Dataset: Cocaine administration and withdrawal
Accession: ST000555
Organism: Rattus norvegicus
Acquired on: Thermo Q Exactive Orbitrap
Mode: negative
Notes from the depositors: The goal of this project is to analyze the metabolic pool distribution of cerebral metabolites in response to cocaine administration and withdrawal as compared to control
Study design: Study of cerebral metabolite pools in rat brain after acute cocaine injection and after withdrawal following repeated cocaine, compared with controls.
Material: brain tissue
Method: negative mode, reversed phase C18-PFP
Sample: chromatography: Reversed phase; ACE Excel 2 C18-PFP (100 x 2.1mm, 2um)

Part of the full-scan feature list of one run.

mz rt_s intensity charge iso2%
571.3 259 7.2e3 - -
502.4 259 6.0e3 1 -
274.3 259 5.9e3 - -
347.2 259 9.1e3 - -
299.1 260 8.9e3 - -
404.3 260 7.7e3 - -
906.0 260 5.9e3 - -
314.1 260 1.1e4 - -
487.3 260 9.8e3 - -
423.3 261 2.2e4 1 -
445.3 261 9.2e3 - -
442.2 261 6.1e3 - -
410.2 261 9.3e3 1 -
397.2 261 8.5e3 1 -
467.3 261 5.5e3 - -
745.6 261 1.1e4 - -
744.8 261 8.6e3 - -
342.1 262 8.6e3 1 -
414.3 262 8.6e3 - -
226.2 262 1.4e4 - -
252.1 262 1.1e4 - -
227.2 262 1.0e4 - -
254.1 262 5.6e3 - -
329.3 262 5.5e3 - -
351.2 263 1.2e4 - -
242.2 263 9.5e3 - -
373.2 263 5.4e3 1 -
228.9 263 1.8e4 1 -
413.2 264 1.4e4 - -
206.2 264 1.4e4 - -
615.4 264 6.3e3 1 -
743.3 264 6.3e3 - -
390.9 264 1.6e4 1 -
496.7 264 1.3e4 - -
331.2 265 2.7e4 1 -
330.2 265 5.8e3 - -
346.0 265 2.0e4 1 -
297.3 265 1.8e4 1 -
955.2 266 1.3e4 1 -
796.1 266 6.7e3 - -
970.8 267 1.2e4 - -
808.8 267 9.3e3 - -
188.2 267 6.5e3 - -
235.2 268 1.7e4 - -
493.3 268 1.4e4 1 -
304.2 268 1.4e4 1 -
466.3 268 9.5e3 - -
154.2 268 8.3e3 - -
187.1 268 6.6e3 - -
239.1 268 6.2e3 - -
621.3 268 5.8e3 - -
338.3 268 5.6e3 - -
354.1 269 7.8e3 - -
943.9 269 1.4e4 1 -
356.9 269 7.4e3 - -
795.7 269 5.7e3 1 -
955.8 270 9.1e3 - -
447.3 270 5.7e3 - -
493.3 271 3.4e4 1 16
515.2 271 2.3e4 1 -
235.2 271 1.8e4 - -
528.3 271 6.7e3 - -
621.3 271 6.2e3 - -
550.4 271 5.8e3 - -
355.2 272 2.4e4 - -
424.3 272 1.6e4 - -
166.1 272 1.4e4 - -
392.3 272 6.8e3 1 -
461.2 272 5.8e3 - -
545.2 272 5.7e3 - -
444.3 272 2.2e4 1 -
367.2 272 1.1e4 - -
439.1 272 1.0e4 - -
425.2 273 8.3e3 - -
268.1 273 7.1e3 - -
440.5 273 5.9e3 - -
466.2 273 5.5e3 - -
341.2 273 2.5e4 1 -
281.2 273 6.3e3 1 -
436.3 273 6.0e3 - -
951.9 274 1.9e4 1 -
761.5 274 8.7e3 - -
211.1 275 2.1e4 - -
505.3 275 8.8e3 1 -
246.1 275 7.6e3 - -
283.2 275 1.4e4 1 -
215.2 275 8.9e3 - -
212.2 275 5.8e3 - -
307.3 276 1.5e4 - -
403.2 276 1.1e4 - -
476.4 276 8.0e3 1 -
338.3 276 6.5e3 - -
484.8 276 5.6e3 - -
262.1 277 1.7e4 - -
366.2 277 1.0e4 - -
264.2 277 9.1e3 - -
424.3 277 8.8e3 - -
557.7 277 8.1e3 - -
497.3 277 6.1e3 - -
498.4 277 5.9e3 - -
